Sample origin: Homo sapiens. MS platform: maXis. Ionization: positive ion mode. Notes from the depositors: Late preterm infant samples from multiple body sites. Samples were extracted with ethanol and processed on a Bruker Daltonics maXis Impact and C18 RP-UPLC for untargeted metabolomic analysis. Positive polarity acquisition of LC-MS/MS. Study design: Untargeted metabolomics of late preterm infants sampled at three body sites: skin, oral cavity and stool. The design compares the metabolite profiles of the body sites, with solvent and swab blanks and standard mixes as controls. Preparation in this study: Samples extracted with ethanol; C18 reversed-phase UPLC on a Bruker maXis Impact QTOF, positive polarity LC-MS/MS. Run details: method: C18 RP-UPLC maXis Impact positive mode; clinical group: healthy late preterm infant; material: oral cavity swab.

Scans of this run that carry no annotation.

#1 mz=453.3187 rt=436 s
89.065 = 19, 105.039 = 7, 133.092 = 14
149.069 = 8, 177.121 = 9, 207.064 = 9
251.071 = 7, 251.096 = 7, 277.105 = 8
428.295 = 10, 450.309 = 72, 450.811 = 53
451.313 = 22, 453.318 = 100

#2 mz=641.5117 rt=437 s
71.089 = 8, 85.105 = 11, 87.048 = 9
89.064 = 75, 111.122 = 6, 117.095 = 8
133.092 = 100, 149.069 = 6, 177.120 = 31
221.149 = 8, 261.232 = 7, 305.261 = 9
639.433 = 63, 639.918 = 8

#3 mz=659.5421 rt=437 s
85.105 = 10, 89.064 = 44, 113.138 = 7
133.092 = 100, 142.093 = 10, 154.094 = 23
177.121 = 44, 221.149 = 12, 315.305 = 8
459.301 = 12, 482.406 = 13, 641.512 = 25
642.519 = 8, 659.542 = 13

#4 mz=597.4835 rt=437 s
85.106 = 14, 89.064 = 54, 127.154 = 6
133.092 = 100, 134.095 = 7, 144.085 = 8
149.067 = 17, 163.083 = 16, 177.121 = 45
233.088 = 20, 381.111 = 17, 407.076 = 10
479.189 = 7, 595.406 = 69

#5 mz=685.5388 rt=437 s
85.105 = 14, 87.049 = 5, 89.064 = 47
99.122 = 6, 113.137 = 5, 127.157 = 5
133.092 = 100, 134.096 = 9, 177.120 = 51
221.150 = 8, 619.466 = 6, 651.407 = 6
683.462 = 29, 683.938 = 6

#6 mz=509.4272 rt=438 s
71.090 = 6, 85.105 = 6, 87.048 = 4
89.064 = 33, 133.092 = 44, 177.120 = 16
178.124 = 4, 221.150 = 3, 239.161 = 3
283.186 = 5, 327.220 = 8, 340.242 = 3
451.245 = 3, 507.351 = 100

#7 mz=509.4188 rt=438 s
71.087 = 12, 85.105 = 24, 87.048 = 6
89.063 = 75, 113.138 = 6, 133.090 = 64
149.067 = 7, 177.118 = 31, 239.156 = 6
283.182 = 9, 327.214 = 7, 333.195 = 7
340.232 = 7, 507.343 = 100

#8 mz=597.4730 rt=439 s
71.089 = 9, 85.104 = 21, 89.063 = 70
99.120 = 7, 113.135 = 10, 133.090 = 100
149.064 = 10, 163.080 = 8, 177.117 = 49
233.084 = 12, 381.106 = 7, 407.067 = 8
415.266 = 8, 595.397 = 35

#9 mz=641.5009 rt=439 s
71.089 = 6, 85.103 = 10, 87.047 = 6
89.063 = 65, 113.138 = 7, 117.095 = 9
127.151 = 6, 133.090 = 100, 134.093 = 7
177.118 = 42, 178.121 = 5, 221.144 = 8
459.295 = 8, 639.421 = 26

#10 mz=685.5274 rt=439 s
71.087 = 6, 85.103 = 9, 87.048 = 6
89.062 = 48, 113.136 = 6, 117.096 = 7
127.151 = 6, 133.090 = 100, 134.094 = 8
177.118 = 39, 221.146 = 9, 355.290 = 6
651.388 = 6, 683.447 = 16

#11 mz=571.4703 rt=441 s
85.104 = 13, 89.062 = 48, 117.093 = 6
127.151 = 7, 133.089 = 100, 177.116 = 49
183.213 = 6, 221.142 = 12, 271.269 = 7
315.296 = 7, 327.208 = 6, 371.234 = 23
553.442 = 29, 554.445 = 10

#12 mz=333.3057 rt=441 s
71.089 = 9, 85.104 = 13, 89.062 = 10
105.035 = 40, 106.038 = 4, 133.090 = 4
149.062 = 100, 150.066 = 13, 151.099 = 7
197.018 = 7, 215.028 = 9, 331.215 = 7

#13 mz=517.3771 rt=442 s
89.062 = 1, 121.066 = 1, 133.089 = 1
177.115 = 1, 449.175 = 1, 514.317 = 1
515.316 = 1, 515.365 = 1, 517.380 = 100

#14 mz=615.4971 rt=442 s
85.104 = 11, 89.062 = 47, 127.150 = 7
133.089 = 100, 134.092 = 9, 177.115 = 45
183.215 = 14, 221.142 = 11, 227.240 = 6
315.295 = 8, 415.261 = 14, 597.468 = 29
598.473 = 8, 615.498 = 7

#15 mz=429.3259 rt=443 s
89.062 = 2, 133.089 = 1, 149.063 = 1
189.048 = 1, 207.057 = 1, 233.072 = 1
251.084 = 2, 271.135 = 1, 274.186 = 1
277.102 = 2, 321.127 = 1, 406.269 = 1
406.771 = 1, 429.326 = 100

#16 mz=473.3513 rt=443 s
89.061 = 2, 105.035 = 1, 117.093 = 1
133.089 = 2, 149.061 = 1, 175.137 = 1
177.115 = 1, 207.059 = 1, 233.075 = 1
251.087 = 1, 289.165 = 1, 318.216 = 1
471.338 = 1, 473.353 = 100

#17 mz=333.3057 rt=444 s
71.087 = 5, 85.104 = 11, 89.062 = 14
105.036 = 35, 139.056 = 3, 149.062 = 100
150.067 = 14, 151.100 = 8, 197.017 = 4
207.061 = 3, 215.028 = 10, 331.221 = 3

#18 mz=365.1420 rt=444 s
89.062 = 18, 131.088 = 13, 133.101 = 12
145.106 = 20, 161.070 = 11, 207.055 = 16
233.073 = 25, 251.084 = 37, 277.103 = 26
321.129 = 15, 362.236 = 41, 362.741 = 75
363.242 = 14, 365.142 = 100

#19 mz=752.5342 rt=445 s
751.531 = 100, 752.534 = 38

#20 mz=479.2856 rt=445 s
89.061 = 4, 133.089 = 6, 137.003 = 45
147.023 = 5, 155.014 = 3, 191.014 = 16
193.066 = 5, 200.999 = 10, 219.009 = 100
220.013 = 7, 237.020 = 10, 275.073 = 8
293.083 = 9, 349.147 = 8

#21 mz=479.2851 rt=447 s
89.062 = 12, 133.089 = 16, 137.002 = 40
147.023 = 5, 177.116 = 6, 191.014 = 17
200.999 = 11, 219.010 = 100, 220.012 = 7
237.020 = 9, 283.179 = 6, 293.083 = 6
349.147 = 6, 477.326 = 5

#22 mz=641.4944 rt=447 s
85.103 = 7, 89.062 = 22, 133.089 = 37
134.092 = 3, 177.115 = 16, 183.213 = 6
325.205 = 100, 326.208 = 20, 327.211 = 3
337.110 = 74, 338.115 = 16, 341.180 = 3
355.222 = 3, 639.421 = 3

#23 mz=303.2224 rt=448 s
71.015 = 22, 89.025 = 100, 90.029 = 3
99.011 = 5, 145.089 = 13, 149.056 = 2
155.076 = 3, 205.019 = 3, 249.048 = 4
293.069 = 3

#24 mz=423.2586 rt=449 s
134.987 = 9, 152.998 = 42, 162.983 = 32
180.993 = 100, 181.997 = 4, 199.004 = 16
237.057 = 5

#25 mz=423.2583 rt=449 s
134.987 = 12, 152.998 = 46, 162.982 = 35
180.993 = 100, 181.997 = 5, 199.004 = 15
237.057 = 5

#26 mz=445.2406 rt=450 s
177.032 = 4, 179.071 = 17, 217.978 = 2
259.039 = 14, 277.049 = 2, 287.107 = 4
315.103 = 17, 333.113 = 12, 343.171 = 4
371.166 = 4, 389.177 = 25, 390.181 = 4
443.343 = 100, 445.240 = 51

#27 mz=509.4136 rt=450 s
85.104 = 17, 89.062 = 50, 133.089 = 58
177.116 = 21, 180.994 = 7, 183.216 = 6
296.199 = 100, 296.701 = 29, 327.208 = 8
341.111 = 7, 367.089 = 10, 369.178 = 7
397.170 = 6, 441.164 = 10

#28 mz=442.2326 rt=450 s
152.998 = 12, 162.982 = 11, 177.033 = 15
179.072 = 71, 180.993 = 52, 217.979 = 15
246.010 = 11, 259.039 = 60, 287.108 = 17
315.103 = 73, 333.114 = 50, 343.171 = 19
371.167 = 17, 389.177 = 100

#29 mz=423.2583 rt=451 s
134.987 = 12, 152.998 = 50, 162.982 = 36
180.993 = 100, 181.997 = 4, 199.004 = 16
237.057 = 4

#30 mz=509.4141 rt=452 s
85.104 = 16, 87.046 = 7, 89.062 = 75
133.089 = 100, 134.093 = 7, 177.117 = 33
183.216 = 10, 283.178 = 7, 296.199 = 30
296.699 = 12, 327.206 = 7, 441.162 = 9
475.277 = 14, 507.321 = 7

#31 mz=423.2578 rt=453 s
89.062 = 4, 133.089 = 2, 134.987 = 10
152.998 = 46, 162.982 = 34, 180.993 = 100
181.996 = 4, 199.004 = 16, 237.056 = 4

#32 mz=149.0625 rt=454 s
77.041 = 26, 95.052 = 47, 105.036 = 100
106.038 = 9, 149.061 = 15

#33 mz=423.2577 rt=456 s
89.062 = 4, 133.088 = 4, 134.987 = 10
152.997 = 41, 162.982 = 34, 180.993 = 100
181.998 = 4, 199.004 = 16, 237.054 = 3

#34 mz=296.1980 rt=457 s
139.057 = 13, 161.066 = 40, 163.032 = 33
181.042 = 22, 183.082 = 35, 189.045 = 14
197.016 = 12, 205.096 = 31, 207.058 = 58
215.026 = 16, 233.073 = 36, 251.084 = 59
277.100 = 31, 296.198 = 100

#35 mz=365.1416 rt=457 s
89.028 = 6, 105.036 = 6, 152.999 = 8
162.981 = 6, 197.014 = 6, 207.058 = 7
243.105 = 6, 251.085 = 10, 362.236 = 6
362.741 = 9, 365.141 = 100

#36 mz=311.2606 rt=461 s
77.039 = 5, 93.073 = 4, 105.036 = 59
149.062 = 100, 168.999 = 4, 311.260 = 28

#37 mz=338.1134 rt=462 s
105.035 = 34, 197.015 = 19, 207.059 = 35
215.026 = 28, 227.109 = 23, 251.082 = 20
277.100 = 14, 318.215 = 22, 338.111 = 100

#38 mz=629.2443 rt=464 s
89.062 = 6, 133.088 = 13, 163.078 = 2
177.116 = 5, 261.115 = 30, 262.117 = 4
287.094 = 2, 325.204 = 7, 407.061 = 3
409.132 = 31, 410.134 = 5, 507.205 = 14
508.209 = 5, 629.245 = 100

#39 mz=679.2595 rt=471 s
337.110 = 45, 338.113 = 10, 365.142 = 100
366.144 = 22, 367.149 = 4, 677.490 = 40

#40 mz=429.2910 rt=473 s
107.086 = 7, 125.061 = 14, 125.098 = 30
151.078 = 78, 152.081 = 7, 169.088 = 8
179.074 = 82, 197.083 = 55, 207.069 = 22
225.080 = 100, 226.082 = 7, 235.137 = 6
427.310 = 25, 427.346 = 39

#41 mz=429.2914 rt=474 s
105.036 = 7, 125.098 = 26, 149.061 = 7
151.078 = 53, 165.055 = 6, 169.087 = 10
179.075 = 42, 185.138 = 6, 197.084 = 40
207.065 = 15, 215.025 = 8, 225.078 = 67
226.086 = 8, 427.346 = 100

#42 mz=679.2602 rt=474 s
337.110 = 51, 338.114 = 10, 365.141 = 100
366.145 = 26, 367.149 = 4, 677.490 = 50

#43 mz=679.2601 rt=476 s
337.109 = 49, 338.112 = 9, 365.141 = 100
366.144 = 21, 367.149 = 3, 677.490 = 49

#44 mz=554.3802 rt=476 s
117.093 = 3, 133.088 = 2, 175.135 = 3
177.117 = 2, 203.121 = 1, 233.180 = 1
261.114 = 1, 331.214 = 1, 389.248 = 2
447.298 = 2, 551.371 = 5, 551.876 = 3
552.372 = 2, 554.380 = 100

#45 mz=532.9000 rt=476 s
87.047 = 8, 99.082 = 6, 105.037 = 4
108.088 = 3, 115.078 = 6, 117.092 = 11
119.089 = 3, 157.123 = 3, 175.136 = 7
233.081 = 3, 233.171 = 4, 325.204 = 7
337.106 = 3, 531.394 = 100

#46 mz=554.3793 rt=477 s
133.088 = 3, 175.136 = 1, 177.122 = 1
313.206 = 1, 327.207 = 2, 389.251 = 2
405.226 = 1, 447.297 = 2, 505.347 = 2
551.363 = 4, 551.863 = 3, 552.374 = 3
554.380 = 100

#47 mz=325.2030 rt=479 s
123.117 = 13, 135.084 = 15, 186.224 = 48
215.026 = 36, 227.110 = 13, 233.078 = 15
325.203 = 100

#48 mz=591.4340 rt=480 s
411.368 = 100, 412.371 = 32, 413.375 = 5
429.380 = 4, 589.437 = 13

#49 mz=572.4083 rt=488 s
81.034 = 6, 117.092 = 22, 175.136 = 17
233.177 = 11, 261.112 = 50, 313.200 = 7
337.109 = 100, 338.111 = 12, 365.138 = 37
366.143 = 8, 389.257 = 12, 429.292 = 7
447.299 = 7, 505.342 = 8

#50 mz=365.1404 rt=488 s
105.035 = 6, 243.099 = 5, 365.142 = 100

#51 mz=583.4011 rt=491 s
117.092 = 2, 175.136 = 2, 267.158 = 2
337.109 = 1, 371.243 = 1, 389.253 = 2
447.300 = 1, 505.339 = 1, 563.386 = 2
580.392 = 2, 580.896 = 1, 581.327 = 1
581.391 = 1, 583.400 = 100

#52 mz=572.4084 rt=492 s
117.093 = 34, 175.136 = 22, 233.177 = 10
261.112 = 63, 313.200 = 12, 331.211 = 16
337.108 = 100, 338.111 = 11, 365.141 = 40
389.254 = 33, 447.300 = 22, 505.341 = 20
563.387 = 21, 569.403 = 14

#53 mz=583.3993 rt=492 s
117.094 = 2, 157.102 = 1, 180.991 = 2
235.000 = 2, 263.000 = 3, 295.091 = 1
337.109 = 2, 389.257 = 2, 447.298 = 1
505.338 = 3, 563.383 = 2, 580.387 = 3
580.888 = 2, 583.400 = 100

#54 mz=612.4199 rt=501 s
117.094 = 2, 155.071 = 2, 180.993 = 7
199.003 = 2, 245.107 = 1, 269.141 = 3
315.100 = 2, 389.171 = 1, 389.253 = 2
409.128 = 2, 609.355 = 1, 609.422 = 2
610.421 = 2, 612.422 = 100

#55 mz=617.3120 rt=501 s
167.070 = 5, 179.069 = 10, 259.036 = 14
269.139 = 22, 275.033 = 7, 315.101 = 28
316.105 = 5, 331.095 = 6, 389.177 = 11
477.995 = 6, 540.013 = 11, 543.237 = 7
561.247 = 12, 617.312 = 100

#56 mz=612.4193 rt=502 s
99.009 = 2, 117.092 = 3, 133.089 = 2
175.135 = 2, 180.993 = 6, 259.036 = 2
269.140 = 4, 315.100 = 5, 389.178 = 3
389.254 = 2, 505.342 = 2, 609.338 = 2
609.412 = 3, 612.421 = 100

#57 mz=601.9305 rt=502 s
117.093 = 33, 175.136 = 27, 179.070 = 41
259.037 = 39, 261.111 = 15, 315.099 = 100
316.104 = 15, 365.139 = 53, 447.299 = 17
471.177 = 26, 499.248 = 41, 501.258 = 17
527.242 = 44, 545.253 = 40

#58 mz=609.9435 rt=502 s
99.009 = 41, 99.082 = 27, 117.092 = 93
175.135 = 86, 180.992 = 100, 209.059 = 30
233.177 = 43, 283.265 = 56, 284.274 = 27
313.205 = 26, 371.240 = 24, 389.253 = 54
429.285 = 24, 505.338 = 26

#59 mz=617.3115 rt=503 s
179.070 = 13, 259.037 = 16, 269.138 = 22
275.031 = 9, 315.101 = 35, 333.112 = 7
389.173 = 17, 477.991 = 8, 540.012 = 20
543.237 = 8, 558.020 = 7, 561.248 = 10
613.924 = 14, 617.312 = 100

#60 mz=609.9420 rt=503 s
117.093 = 96, 175.135 = 100, 180.991 = 50
209.057 = 39, 233.177 = 58, 265.124 = 38
283.268 = 50, 313.204 = 43, 389.256 = 66
417.239 = 37, 447.297 = 43, 505.335 = 50
563.386 = 41, 607.417 = 32

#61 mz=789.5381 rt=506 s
133.088 = 1, 184.075 = 13, 309.283 = 5
310.286 = 6, 311.290 = 2, 337.107 = 4
365.141 = 3, 445.233 = 2, 475.329 = 1
551.325 = 8, 552.324 = 2, 786.604 = 1
787.609 = 1, 789.541 = 100

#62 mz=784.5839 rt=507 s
89.061 = 4, 133.087 = 9, 177.117 = 4
184.075 = 46, 185.081 = 3, 309.283 = 100
310.285 = 18, 311.289 = 4, 337.111 = 5
353.304 = 2, 445.235 = 4, 551.325 = 5
767.552 = 2, 784.593 = 5

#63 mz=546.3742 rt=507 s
177.058 = 19, 179.074 = 12, 207.067 = 20
223.062 = 45, 233.083 = 22, 251.057 = 95
252.062 = 19, 269.069 = 27, 325.131 = 21
337.109 = 100, 338.113 = 22, 477.250 = 16
543.390 = 27, 544.397 = 13

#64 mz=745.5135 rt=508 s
184.076 = 5, 309.280 = 2, 310.255 = 1
310.288 = 3, 311.288 = 1, 337.104 = 1
365.141 = 1, 603.537 = 1, 604.537 = 1
743.500 = 1, 745.513 = 100

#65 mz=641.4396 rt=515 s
117.092 = 4, 175.134 = 3, 233.177 = 2
313.199 = 1, 325.201 = 11, 326.206 = 2
337.107 = 8, 338.108 = 2, 389.255 = 2
447.293 = 2, 505.344 = 2, 563.385 = 2
621.422 = 2, 641.441 = 100

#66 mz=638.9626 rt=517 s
117.092 = 56, 175.135 = 55, 186.125 = 25
233.180 = 35, 297.282 = 27, 313.201 = 17
325.201 = 100, 326.207 = 15, 337.107 = 79
389.255 = 42, 447.298 = 36, 505.335 = 22
563.383 = 21, 621.422 = 21

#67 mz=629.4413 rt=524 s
97.066 = 14, 115.076 = 100, 117.092 = 13
156.098 = 11, 173.119 = 14, 175.134 = 11
267.017 = 12, 311.183 = 19, 329.195 = 13
369.226 = 14, 387.239 = 20, 445.284 = 13
503.319 = 16, 627.440 = 12

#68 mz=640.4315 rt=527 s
115.079 = 6, 157.110 = 3, 261.109 = 3
283.261 = 3, 311.178 = 2, 325.202 = 41
326.202 = 7, 337.109 = 39, 338.112 = 9
621.419 = 3, 637.363 = 5, 637.543 = 5
638.376 = 3, 640.432 = 100

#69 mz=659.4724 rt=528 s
99.083 = 14, 115.076 = 18, 117.093 = 100
157.125 = 21, 175.134 = 69, 233.177 = 29
313.202 = 19, 331.210 = 26, 371.243 = 25
389.252 = 48, 447.299 = 49, 505.339 = 41
563.381 = 33, 621.422 = 35

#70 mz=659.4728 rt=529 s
115.078 = 27, 117.093 = 100, 157.108 = 19
157.122 = 18, 175.135 = 86, 233.177 = 39
313.204 = 35, 331.213 = 39, 371.246 = 19
389.256 = 53, 447.299 = 66, 505.341 = 62
563.382 = 44, 621.425 = 37

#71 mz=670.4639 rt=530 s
117.093 = 4, 157.105 = 2, 175.135 = 2
186.130 = 1, 233.180 = 1, 325.204 = 1
331.213 = 1, 365.138 = 2, 389.256 = 3
447.297 = 3, 505.340 = 3, 563.381 = 3
621.424 = 2, 670.464 = 100

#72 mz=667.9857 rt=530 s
115.077 = 24, 117.092 = 100, 157.107 = 27
175.135 = 55, 186.127 = 36, 233.178 = 30
313.202 = 26, 331.211 = 26, 365.141 = 41
389.256 = 53, 447.294 = 49, 505.343 = 42
563.382 = 45, 621.422 = 36

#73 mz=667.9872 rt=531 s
117.093 = 100, 157.107 = 23, 175.135 = 79
186.127 = 30, 233.178 = 49, 325.203 = 22
331.212 = 36, 365.142 = 47, 389.254 = 83
447.297 = 79, 505.342 = 64, 563.382 = 54
621.425 = 46, 622.427 = 23

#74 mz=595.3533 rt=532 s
365.140 = 3, 391.214 = 3, 463.203 = 5
481.210 = 9, 493.282 = 3, 537.274 = 22
538.273 = 6, 539.289 = 7, 540.298 = 2
592.400 = 3, 593.252 = 3, 593.336 = 100
593.410 = 4, 595.352 = 42

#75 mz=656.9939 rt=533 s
99.083 = 26, 115.077 = 100, 117.093 = 76
157.107 = 24, 175.136 = 64, 313.200 = 25
331.214 = 35, 338.115 = 31, 389.254 = 54
447.296 = 60, 505.342 = 45, 563.384 = 39
621.422 = 38, 654.501 = 25

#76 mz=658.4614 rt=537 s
115.077 = 100, 116.079 = 9, 117.092 = 20
277.074 = 9, 311.184 = 18, 329.196 = 9
387.238 = 24, 389.253 = 9, 445.281 = 14
447.296 = 10, 503.325 = 12, 655.436 = 11
655.942 = 9, 656.439 = 8

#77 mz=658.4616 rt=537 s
97.066 = 15, 99.080 = 19, 115.077 = 100
116.081 = 14, 117.091 = 17, 175.135 = 19
185.116 = 18, 311.184 = 22, 387.237 = 47
445.281 = 17, 503.318 = 15, 655.436 = 64
655.937 = 39, 656.437 = 23

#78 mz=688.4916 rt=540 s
115.077 = 24, 117.092 = 100, 157.106 = 26
157.125 = 22, 175.134 = 71, 233.175 = 43
313.202 = 24, 331.214 = 26, 389.252 = 61
447.296 = 55, 505.339 = 45, 563.380 = 43
621.423 = 42, 679.466 = 34

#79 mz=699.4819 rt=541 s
117.092 = 5, 157.105 = 2, 175.134 = 3
184.075 = 8, 186.125 = 2, 339.289 = 3
389.251 = 4, 447.296 = 3, 448.296 = 1
505.337 = 4, 563.379 = 2, 621.423 = 2
679.462 = 2, 699.482 = 100

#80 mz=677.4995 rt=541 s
87.045 = 4, 108.087 = 5, 115.076 = 3
117.092 = 8, 137.107 = 2, 157.123 = 5
175.135 = 5, 233.176 = 3, 337.106 = 46
338.109 = 8, 365.138 = 100, 366.141 = 18
367.144 = 2

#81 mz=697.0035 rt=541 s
115.078 = 20, 117.092 = 100, 157.106 = 21
157.123 = 21, 175.135 = 67, 186.125 = 29
233.175 = 33, 331.210 = 27, 389.253 = 54
447.295 = 71, 505.336 = 59, 563.381 = 47
621.421 = 33, 679.461 = 28

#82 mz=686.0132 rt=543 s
108.087 = 24, 115.076 = 29, 117.092 = 100
157.122 = 29, 175.133 = 67, 233.175 = 36
313.202 = 26, 331.212 = 26, 389.254 = 71
447.294 = 65, 505.338 = 57, 563.379 = 49
621.422 = 44, 679.460 = 39

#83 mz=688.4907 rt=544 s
115.076 = 48, 117.092 = 100, 157.105 = 28
157.122 = 32, 175.134 = 82, 233.175 = 38
313.201 = 28, 331.212 = 34, 389.254 = 72
447.294 = 90, 505.339 = 76, 563.379 = 67
621.421 = 46, 679.462 = 52

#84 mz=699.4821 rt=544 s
117.092 = 4, 175.135 = 3, 184.075 = 7
233.176 = 2, 313.201 = 2, 331.210 = 2
339.291 = 3, 389.254 = 4, 447.294 = 4
505.337 = 3, 563.379 = 3, 621.422 = 2
679.462 = 2, 699.482 = 100

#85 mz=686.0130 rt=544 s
108.087 = 24, 115.076 = 70, 117.092 = 100
157.105 = 25, 175.134 = 70, 233.177 = 49
313.202 = 32, 331.211 = 31, 389.255 = 83
447.295 = 78, 505.340 = 61, 563.380 = 49
621.424 = 50, 679.464 = 35

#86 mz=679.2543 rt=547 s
108.088 = 2, 115.077 = 4, 117.092 = 3
337.107 = 45, 338.110 = 8, 365.138 = 100
366.141 = 20, 367.144 = 3, 677.450 = 8

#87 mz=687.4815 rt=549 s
115.077 = 67, 117.091 = 14, 175.135 = 12
329.197 = 14, 387.236 = 21, 389.253 = 11
445.277 = 21, 447.293 = 14, 503.323 = 18
505.335 = 12, 563.379 = 13, 684.454 = 100
684.957 = 70, 685.460 = 36

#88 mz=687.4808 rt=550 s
97.065 = 6, 99.081 = 6, 115.075 = 31
117.093 = 10, 157.124 = 6, 387.233 = 13
445.279 = 12, 447.291 = 8, 503.321 = 7
661.450 = 6, 684.455 = 100, 684.958 = 76
685.458 = 39, 685.960 = 11

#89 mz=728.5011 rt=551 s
117.092 = 7, 184.074 = 8, 186.126 = 4
389.248 = 5, 447.293 = 3, 505.340 = 4
563.375 = 5, 679.460 = 4, 724.972 = 7
725.496 = 12, 725.833 = 12, 726.163 = 9
726.500 = 5, 728.501 = 100

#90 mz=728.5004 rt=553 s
117.092 = 5, 175.133 = 3, 184.073 = 3
389.250 = 4, 447.291 = 4, 505.334 = 4
563.376 = 4, 621.418 = 3, 679.465 = 3
725.495 = 7, 725.831 = 7, 726.167 = 4
726.499 = 3, 728.499 = 100

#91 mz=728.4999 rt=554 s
117.091 = 4, 175.133 = 3, 184.074 = 2
186.125 = 3, 389.252 = 4, 447.292 = 5
505.336 = 5, 563.381 = 3, 621.418 = 3
679.460 = 2, 725.499 = 5, 725.833 = 4
726.170 = 3, 728.500 = 100
